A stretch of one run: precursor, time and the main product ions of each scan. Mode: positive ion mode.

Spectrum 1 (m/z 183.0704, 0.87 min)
mass/charge | I(rel)
69.0327 | 999
70.0381 | 42
71.0470 | 67
73.0328 | 47
81.0339 | 97
83.0499 | 332
85.0276 | 327
86.0287 | 53
87.0436 | 94
91.0539 | 138
95.0490 | 43
99.0443 | 118
110.0544 | 43
111.0435 | 65
119.0484 | 68
136.0760 | 80

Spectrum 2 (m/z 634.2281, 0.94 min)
mass/charge | I(rel)
70.0643 | 999
71.0705 | 49
207.0678 | 142
208.1049 | 51
213.1913 | 43
266.1443 | 113

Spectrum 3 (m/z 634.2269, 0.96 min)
mass/charge | I(rel)
70.0645 | 999
207.0653 | 135
266.1465 | 80
279.1480 | 52
369.1071 | 65

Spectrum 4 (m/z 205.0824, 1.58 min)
mass/charge | I(rel)
65.0541 | 53
91.0570 | 84
115.0524 | 68
117.0689 | 53
118.0657 | 899
119.0747 | 86
130.0670 | 52
132.0797 | 173
133.0835 | 80
142.0647 | 330
143.0694 | 209
144.0768 | 386
146.0593 | 999
147.0614 | 100
159.0923 | 169
160.1027 | 59
170.0624 | 213
188.0734 | 58

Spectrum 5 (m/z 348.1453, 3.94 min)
mass/charge | I(rel)
81.1171 | 59
85.0648 | 177
95.0524 | 64
131.0842 | 110
133.1035 | 75
149.1003 | 189
159.0847 | 219
165.0825 | 50
173.1178 | 48
177.0483 | 54
177.0905 | 427
178.0916 | 67
178.1286 | 50
195.1034 | 999
196.1050 | 122
207.0987 | 93
219.1071 | 76
225.1186 | 69
231.1030 | 91
237.1117 | 105
259.0935 | 57
277.1072 | 76

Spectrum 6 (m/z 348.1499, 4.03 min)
mass/charge | I(rel)
85.0654 | 121
97.0271 | 52
111.0431 | 30
121.1033 | 29
131.0844 | 77
133.1020 | 28
147.0756 | 56
149.0962 | 115
152.0885 | 29
159.0822 | 131
160.0820 | 33
165.0966 | 39
167.1098 | 38
177.0901 | 376
178.0982 | 43
189.0895 | 52
195.1010 | 999
196.1060 | 147
201.1092 | 28
207.1104 | 52
216.1377 | 30
219.0919 | 32
231.1056 | 37
236.0994 | 39
237.1123 | 76
249.1164 | 42
253.1216 | 36
259.1001 | 46
277.1096 | 70
303.1812 | 34

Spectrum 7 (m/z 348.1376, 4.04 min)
mass/charge | I(rel)
81.0691 | 37
85.0632 | 231
93.0780 | 52
95.0725 | 38
109.0619 | 44
111.0730 | 39
131.0865 | 74
133.0635 | 44
133.1007 | 52
147.0810 | 49
149.0987 | 104
155.0728 | 42
159.0826 | 221
165.0874 | 47
167.1115 | 35
177.0913 | 398
178.1012 | 38
185.1000 | 48
195.1013 | 999
196.1017 | 157
196.1534 | 53
197.1276 | 57
207.0972 | 34
213.0898 | 40
219.1077 | 42
221.1055 | 42
224.0681 | 38
231.0964 | 114
235.0939 | 81
236.1028 | 38
237.1163 | 45
249.1129 | 70
253.0974 | 42
259.0972 | 35
277.1079 | 179
278.1417 | 36

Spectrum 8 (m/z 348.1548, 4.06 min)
mass/charge | I(rel)
85.0641 | 156
93.0708 | 34
97.0261 | 78
111.0060 | 34
119.0911 | 34
131.0848 | 72
133.1324 | 36
141.0602 | 35
149.0947 | 190
150.0954 | 37
159.0829 | 205
165.0920 | 33
177.0921 | 409
178.1012 | 50
185.1023 | 40
191.1358 | 41
195.1001 | 999
196.1069 | 122
197.1054 | 60
203.1066 | 42
207.1074 | 44
208.0498 | 40
213.0997 | 68
226.1237 | 44
231.0951 | 66
235.1208 | 41
237.1129 | 42
238.1118 | 43
253.0983 | 79
253.1490 | 36
260.1072 | 40
277.1029 | 82
278.1180 | 39
295.1613 | 42

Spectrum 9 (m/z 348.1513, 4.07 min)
mass/charge | I(rel)
82.0740 | 63
85.0649 | 424
91.0543 | 72
95.0487 | 117
97.0287 | 102
105.0697 | 54
119.0870 | 106
131.0846 | 68
132.0969 | 66
133.1000 | 55
139.0458 | 53
147.0812 | 54
149.1013 | 122
150.1046 | 63
157.1081 | 51
159.0795 | 333
159.1418 | 53
165.0977 | 52
177.0913 | 567
178.1023 | 54
178.1405 | 66
183.0888 | 78
193.0936 | 104
195.1021 | 999
196.1035 | 221
219.1143 | 83
231.0957 | 135
235.0774 | 55
235.1063 | 52
237.1131 | 77
241.0897 | 97
249.1096 | 66
259.0958 | 81
277.1089 | 153
278.1041 | 104
295.1259 | 62

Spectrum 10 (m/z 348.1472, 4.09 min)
mass/charge | I(rel)
82.0704 | 43
85.0634 | 220
95.0512 | 68
97.0301 | 46
109.0636 | 69
121.0647 | 44
123.0432 | 45
131.0873 | 95
141.0576 | 47
147.0777 | 41
149.0960 | 139
151.0805 | 79
159.0838 | 144
160.0798 | 50
161.0759 | 45
165.0873 | 51
177.0872 | 407
178.0995 | 50
179.0741 | 45
183.0577 | 64
193.0861 | 73
195.1023 | 999
196.1100 | 144
197.1092 | 38
203.1066 | 61
207.1040 | 53
213.0955 | 98
231.1010 | 97
235.1001 | 82
237.1130 | 89
241.0824 | 41
253.1080 | 52
259.0986 | 51
261.9530 | 39
277.1096 | 167
295.1169 | 62

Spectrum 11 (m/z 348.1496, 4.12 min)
mass/charge | I(rel)
85.0658 | 153
93.0737 | 71
95.0465 | 54
97.0271 | 37
109.0650 | 60
111.0462 | 56
113.0388 | 37
119.0882 | 56
123.0744 | 45
131.0859 | 128
133.1002 | 60
135.0792 | 38
149.0958 | 138
150.1113 | 47
153.0713 | 38
157.1002 | 37
159.0811 | 170
177.0939 | 381
178.0993 | 37
189.0851 | 45
195.1017 | 999
195.1978 | 46
196.1014 | 129
203.1085 | 35
219.1036 | 50
231.1011 | 116
235.0982 | 54
237.1139 | 149
253.1113 | 107
259.0922 | 55
277.1079 | 87
278.1025 | 60
295.1091 | 56

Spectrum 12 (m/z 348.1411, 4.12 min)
mass/charge | I(rel)
81.0692 | 60
85.0641 | 113
91.0572 | 44
97.0258 | 74
111.0450 | 33
125.0330 | 37
131.0871 | 44
149.0973 | 154
150.1045 | 51
151.0750 | 38
153.0893 | 47
159.0795 | 258
165.0911 | 59
175.0815 | 61
177.0939 | 513
183.0636 | 59
185.0934 | 44
189.0853 | 70
191.1163 | 58
193.0744 | 39
195.1033 | 999
196.1000 | 85
197.1119 | 36
201.0765 | 34
201.1126 | 42
207.1107 | 38
213.0984 | 41
219.1024 | 45
231.1005 | 95
232.0958 | 42
237.1143 | 102
238.1130 | 37
253.1105 | 98
259.0939 | 87
277.1167 | 70
295.0789 | 36

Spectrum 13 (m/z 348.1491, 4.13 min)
mass/charge | I(rel)
81.0682 | 86
85.0643 | 287
95.0486 | 77
97.0599 | 72
111.0444 | 54
119.0852 | 54
121.0984 | 48
123.0403 | 64
131.0852 | 108
133.0978 | 130
135.0469 | 66
141.0557 | 49
149.0934 | 174
151.0890 | 49
159.0795 | 294
160.0858 | 70
161.0659 | 60
163.1060 | 47
177.0906 | 431
180.1107 | 62
183.0675 | 49
185.0940 | 79
195.1029 | 999
196.1116 | 76
207.1005 | 79
213.0984 | 74
217.0812 | 46
219.1028 | 53
231.0988 | 94
235.1061 | 67
237.1077 | 97
249.1170 | 78
253.1032 | 55
259.1079 | 47
277.1071 | 256

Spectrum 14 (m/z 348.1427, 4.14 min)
mass/charge | I(rel)
85.0651 | 141
95.0466 | 50
97.0268 | 104
99.0495 | 44
111.0437 | 37
131.0850 | 117
133.1024 | 52
149.0580 | 40
149.0979 | 110
159.0801 | 295
161.1093 | 36
165.0638 | 45
165.0917 | 54
177.0896 | 410
178.0907 | 70
179.0768 | 51
183.0628 | 71
189.0840 | 51
195.1013 | 999
196.1071 | 96
197.1039 | 51
202.1335 | 44
207.1141 | 64
213.0983 | 55
225.1077 | 92
231.1045 | 125
235.0968 | 66
237.1132 | 42
241.0963 | 65
253.1046 | 43
259.0991 | 166
277.1061 | 133
295.1335 | 44

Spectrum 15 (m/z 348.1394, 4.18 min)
mass/charge | I(rel)
81.0684 | 38
85.0643 | 170
93.0720 | 31
95.0483 | 29
131.0869 | 51
133.0983 | 35
141.0569 | 39
147.0787 | 66
149.0939 | 108
159.0807 | 195
161.1049 | 36
165.0894 | 45
177.0925 | 267
179.0695 | 49
180.0776 | 30
185.1007 | 27
195.1019 | 999
196.1032 | 206
197.1069 | 35
207.1042 | 46
208.0968 | 36
211.1403 | 27
217.0963 | 28
219.1022 | 27
225.1171 | 33
232.1219 | 28
235.1009 | 59
237.1090 | 51
237.1525 | 31
249.0988 | 27
253.1145 | 51
259.0981 | 56
267.1166 | 30
277.1017 | 92
295.1151 | 27

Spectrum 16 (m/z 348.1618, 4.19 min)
mass/charge | I(rel)
85.0634 | 132
95.0512 | 38
97.0286 | 81
99.0426 | 31
119.0826 | 31
131.0876 | 46
133.1037 | 66
141.0526 | 60
147.0801 | 35
149.0958 | 137
151.0771 | 31
157.0980 | 31
159.0799 | 145
165.0907 | 31
177.0910 | 306
178.0875 | 49
183.0699 | 29
183.1165 | 39
189.0878 | 36
193.0808 | 35
195.1028 | 999
196.1031 | 120
197.1174 | 44
207.1086 | 39
214.0884 | 46
219.0993 | 34
231.1029 | 77
235.0978 | 46
237.1116 | 76
238.1248 | 35
249.1220 | 64
253.1130 | 44
259.1004 | 47
263.2291 | 35
277.1084 | 105
278.1303 | 30

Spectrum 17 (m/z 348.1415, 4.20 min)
mass/charge | I(rel)
81.0692 | 49
85.0655 | 264
95.0483 | 55
97.0276 | 43
109.0660 | 35
113.0167 | 35
119.0879 | 60
125.0576 | 36
131.0858 | 48
133.1008 | 102
141.0567 | 38
147.0775 | 41
149.0977 | 156
159.0824 | 191
163.1192 | 41
165.0556 | 52
165.0946 | 50
167.1036 | 51
177.0921 | 513
178.0939 | 48
185.0979 | 46
189.0957 | 60
195.1016 | 999
196.1021 | 88
197.1048 | 35
207.1011 | 36
213.0848 | 46
225.1050 | 36
231.1022 | 92
235.0985 | 70
237.1097 | 99
241.0822 | 36
253.1048 | 54
259.0917 | 99
269.1241 | 35
277.1061 | 155

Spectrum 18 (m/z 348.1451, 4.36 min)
mass/charge | I(rel)
85.0648 | 203
93.0690 | 36
95.0489 | 57
97.0329 | 50
103.0377 | 41
109.0681 | 36
111.0420 | 37
121.1039 | 82
131.0861 | 49
137.0623 | 49
141.0553 | 33
145.1004 | 33
147.0785 | 118
149.0974 | 109
153.0887 | 44
159.0806 | 180
165.0592 | 44
165.0941 | 35
177.0920 | 343
178.0966 | 46
179.0710 | 39
195.1008 | 999
196.1085 | 80
203.0982 | 44
207.1128 | 65
221.1418 | 35
225.1080 | 49
231.0992 | 58
231.1332 | 59
235.0950 | 51
237.1107 | 145
241.1201 | 48
253.1001 | 46
277.1027 | 146
277.1575 | 63
295.1203 | 53

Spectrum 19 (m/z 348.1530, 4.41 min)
mass/charge | I(rel)
85.0635 | 253
95.0493 | 62
97.0283 | 123
97.0648 | 74
111.0400 | 64
119.0846 | 78
131.0851 | 103
141.0533 | 48
149.0992 | 132
151.0728 | 58
153.0852 | 46
159.0805 | 136
161.0958 | 75
165.0634 | 60
177.0914 | 436
178.0930 | 93
179.0697 | 51
183.0630 | 73
185.1393 | 45
195.0998 | 999
196.1032 | 181
197.1090 | 52
207.0989 | 149
213.0875 | 92
217.0860 | 72
219.0971 | 77
231.1070 | 138
235.0956 | 124
237.1089 | 139
253.1071 | 118
254.1680 | 45
259.0956 | 135
270.1101 | 57
277.1111 | 139
278.1466 | 65
295.1190 | 44

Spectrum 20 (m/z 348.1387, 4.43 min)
mass/charge | I(rel)
85.0639 | 205
97.0313 | 67
97.0704 | 45
109.0632 | 59
111.0467 | 46
131.0879 | 58
133.0997 | 47
139.0406 | 64
141.0650 | 105
147.0781 | 77
149.0957 | 145
153.0849 | 54
157.0989 | 56
159.0802 | 224
160.0893 | 50
165.0557 | 45
165.0860 | 53
177.0930 | 373
178.0928 | 67
179.0720 | 77
183.0678 | 72
189.0926 | 82
195.1021 | 999
196.1028 | 101
207.0982 | 97
213.0915 | 73
219.1039 | 67
225.1129 | 83
231.0991 | 78
235.0968 | 109
237.1210 | 135
253.1095 | 96
259.1125 | 72
260.1065 | 44
277.1121 | 176
295.1179 | 110

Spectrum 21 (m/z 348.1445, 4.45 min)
mass/charge | I(rel)
85.0645 | 126
95.0495 | 91
97.0297 | 72
109.0650 | 68
111.0438 | 51
125.9873 | 44
131.0875 | 127
133.1035 | 87
141.0553 | 151
147.0771 | 67
149.0981 | 142
155.0773 | 45
159.0808 | 146
161.0974 | 44
165.0927 | 94
173.1052 | 68
177.0919 | 437
183.0651 | 53
185.0912 | 57
189.0897 | 78
193.0847 | 80
195.1009 | 999
196.0998 | 140
201.0960 | 51
207.1019 | 104
213.0930 | 83
225.1075 | 107
231.1007 | 84
235.0984 | 106
237.1147 | 68
241.0849 | 87
249.1113 | 93
253.1064 | 86
259.0941 | 42
277.1006 | 228
278.1112 | 60

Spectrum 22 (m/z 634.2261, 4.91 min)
mass/charge | I(rel)
70.0652 | 999
207.0651 | 194
266.1392 | 89
311.1033 | 46

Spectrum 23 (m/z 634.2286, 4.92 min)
mass/charge | I(rel)
70.0651 | 999
147.0564 | 28
207.0647 | 162
208.0629 | 33
266.1484 | 70
370.1160 | 54
426.1757 | 26

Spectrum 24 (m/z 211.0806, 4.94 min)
mass/charge | I(rel)
67.0544 | 82
69.0355 | 98
77.0416 | 43
79.0560 | 81
81.0690 | 39
91.0552 | 587
92.0575 | 63
93.0704 | 101
95.0492 | 220
95.0875 | 44
96.0558 | 67
97.0288 | 999
97.0631 | 193
98.0342 | 61
103.0541 | 30
105.0696 | 203
107.0844 | 41
109.0655 | 34
109.1005 | 304
110.1032 | 49
117.0693 | 99
119.0550 | 33
119.0854 | 724
120.0906 | 40
123.0835 | 44
129.0732 | 35
132.0565 | 48
133.0650 | 51
137.0961 | 59
147.0804 | 581
148.0830 | 71
149.0924 | 50
165.0878 | 41
175.0763 | 136
176.0811 | 41
193.0896 | 65

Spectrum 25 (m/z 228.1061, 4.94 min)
mass/charge | I(rel)
67.0522 | 95
69.0313 | 82
81.0351 | 32
81.0699 | 56
91.0560 | 352
92.0539 | 73
93.0694 | 124
95.0478 | 297
95.0866 | 66
96.0714 | 47
97.0290 | 999
97.0644 | 336
98.0341 | 35
99.0439 | 58
105.0693 | 131
109.1028 | 337
111.0424 | 57
119.0452 | 57
119.0856 | 552
120.0872 | 54
121.0973 | 34
123.0772 | 54
123.1057 | 33
128.0653 | 34
129.0688 | 69
133.0667 | 48
137.0969 | 93
147.0806 | 816
148.0869 | 82
149.0950 | 35
159.0833 | 44
165.0906 | 244
175.0767 | 462
177.0857 | 43
193.0873 | 419
194.0918 | 68

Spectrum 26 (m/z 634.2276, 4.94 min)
mass/charge | I(rel)
70.0646 | 999
71.0705 | 34
207.0633 | 148
208.0668 | 33
266.1386 | 126
267.1482 | 49
369.1165 | 29

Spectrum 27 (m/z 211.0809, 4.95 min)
mass/charge | I(rel)
67.0526 | 56
69.0338 | 54
77.0375 | 43
79.0532 | 59
81.0692 | 24
83.0482 | 33
91.0541 | 663
92.0572 | 58
93.0703 | 110
95.0507 | 106
95.0846 | 38
96.0558 | 65
97.0287 | 999
97.0633 | 184
98.0322 | 51
99.0436 | 62
103.0539 | 31
105.0706 | 270
109.0667 | 49
109.1000 | 284
110.1032 | 36
111.0419 | 33
116.0611 | 24
117.0676 | 91
118.0668 | 25
119.0860 | 759
120.0868 | 91
121.0660 | 28
121.1002 | 31
129.0706 | 87
133.0632 | 23
137.0972 | 27
147.0801 | 598
148.0818 | 84
175.0766 | 91
193.0886 | 65

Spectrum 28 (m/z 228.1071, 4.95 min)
mass/charge | I(rel)
67.0586 | 29
69.0359 | 59
71.0476 | 33
79.0548 | 31
91.0552 | 343
92.0571 | 97
93.0720 | 90
95.0489 | 233
95.0863 | 100
96.0581 | 48
97.0287 | 999
97.0648 | 421
99.0424 | 97
105.0697 | 98
107.0536 | 39
109.1007 | 261
110.1053 | 44
117.0703 | 30
119.0867 | 639
120.0897 | 48
121.0961 | 44
129.0701 | 29
131.0866 | 64
133.0622 | 38
137.0953 | 109
138.0986 | 44
147.0800 | 874
148.0824 | 96
149.0987 | 60
159.0903 | 43
165.0962 | 170
166.0999 | 39
175.0746 | 435
193.0863 | 400
194.0877 | 90
211.1012 | 30

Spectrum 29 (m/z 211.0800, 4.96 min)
mass/charge | I(rel)
67.0555 | 61
69.0337 | 116
77.0387 | 60
79.0555 | 73
81.0688 | 41
91.0548 | 639
92.0603 | 35
93.0705 | 64
95.0509 | 136
95.0870 | 85
96.0594 | 77
97.0289 | 999
97.0635 | 198
98.0310 | 81
99.0466 | 37
103.0545 | 62
104.0594 | 37
105.0716 | 180
107.0482 | 22
109.0648 | 21
109.1013 | 278
110.1036 | 26
116.0582 | 42
117.0689 | 102
119.0857 | 735
120.0890 | 83
121.0996 | 28
129.0712 | 67
131.0891 | 23
137.0975 | 45
147.0803 | 669
148.0833 | 76
165.0902 | 51
175.0770 | 146
176.0793 | 23
193.0887 | 24

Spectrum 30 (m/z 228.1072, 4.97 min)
mass/charge | I(rel)
67.0543 | 47
69.0321 | 42
81.0686 | 31
83.0140 | 28
91.0544 | 386
92.0587 | 31
93.0710 | 118
95.0485 | 237
95.0862 | 81
96.0552 | 39
97.0286 | 999
97.0642 | 281
98.0309 | 66
99.0439 | 98
105.0721 | 86
109.1003 | 227
110.1063 | 36
117.0666 | 40
119.0856 | 552
120.0907 | 78
121.0654 | 30
121.1027 | 53
129.0695 | 34
131.0835 | 70
137.0692 | 53
137.0964 | 69
147.0794 | 838
148.0864 | 71
149.0923 | 51
165.0891 | 218
175.0766 | 484
176.0802 | 28
193.0860 | 429
194.0861 | 72
209.1249 | 38
211.1051 | 40

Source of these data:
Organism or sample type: Eremophila compacta
Acquired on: micrOTOF-Q II
Study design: Leaf extracts of 291 species and subspecies of the plant tribe Myoporeae, mainly Eremophila, were profiled by untargeted LC-MS/MS to build a molecular network of chemical diversity. Samples are grouped by phylogenetic clade, leaf traits, pollination, distribution and traditional use. Pooled QC samples are included.
Sample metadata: setting: eremean; material: leaf extract; phylogenetic clade: h10
Data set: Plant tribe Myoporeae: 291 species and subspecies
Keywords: Eremophila, Scrophulariaceae, Myoporeae, diterpenoid, serrulatane, viscidane
